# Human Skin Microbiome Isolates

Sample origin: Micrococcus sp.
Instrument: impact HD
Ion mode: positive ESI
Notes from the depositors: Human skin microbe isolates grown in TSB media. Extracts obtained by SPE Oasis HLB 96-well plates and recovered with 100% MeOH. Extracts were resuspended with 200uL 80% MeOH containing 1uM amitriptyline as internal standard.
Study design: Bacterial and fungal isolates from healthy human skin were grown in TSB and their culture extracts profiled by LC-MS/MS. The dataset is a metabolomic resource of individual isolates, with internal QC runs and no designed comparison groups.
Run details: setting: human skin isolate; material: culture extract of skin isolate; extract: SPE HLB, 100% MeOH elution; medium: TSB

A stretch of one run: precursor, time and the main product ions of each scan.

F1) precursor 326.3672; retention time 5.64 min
326.368 999
187.202 20
186.200 288
184.184 15

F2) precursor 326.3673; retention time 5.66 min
326.367 999
187.202 50
186.200 240
184.188 19
76.968 13

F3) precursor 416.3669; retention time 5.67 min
416.367 397
312.287 328
311.282 999
283.252 52
150.086 86
133.074 47
132.073 577
114.061 126
88.040 59

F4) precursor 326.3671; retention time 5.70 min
326.366 999
187.205 14
186.199 200
184.184 23

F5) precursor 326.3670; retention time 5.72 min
326.367 999
187.205 32
186.200 294
76.967 56

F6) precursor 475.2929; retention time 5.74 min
365.170 43
364.165 199
363.162 625
309.101 50
308.102 215
307.097 999
252.034 321
251.031 973

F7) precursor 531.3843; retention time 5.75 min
531.384 999
437.189 24
363.162 31
312.284 39
311.282 160
229.137 42
102.056 18

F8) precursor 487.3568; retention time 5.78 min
487.355 999
485.107 337
305.148 17

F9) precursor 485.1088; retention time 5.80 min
485.110 999

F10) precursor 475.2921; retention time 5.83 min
473.335 52
420.236 44
419.223 41
364.164 241
363.162 650
308.100 135
307.096 934
252.036 159
251.031 999

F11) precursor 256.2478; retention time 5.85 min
256.247 999
116.076 51
88.040 101
81.035 47

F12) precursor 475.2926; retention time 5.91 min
419.227 51
364.166 148
363.164 573
308.099 117
307.096 697
252.033 144
251.030 999
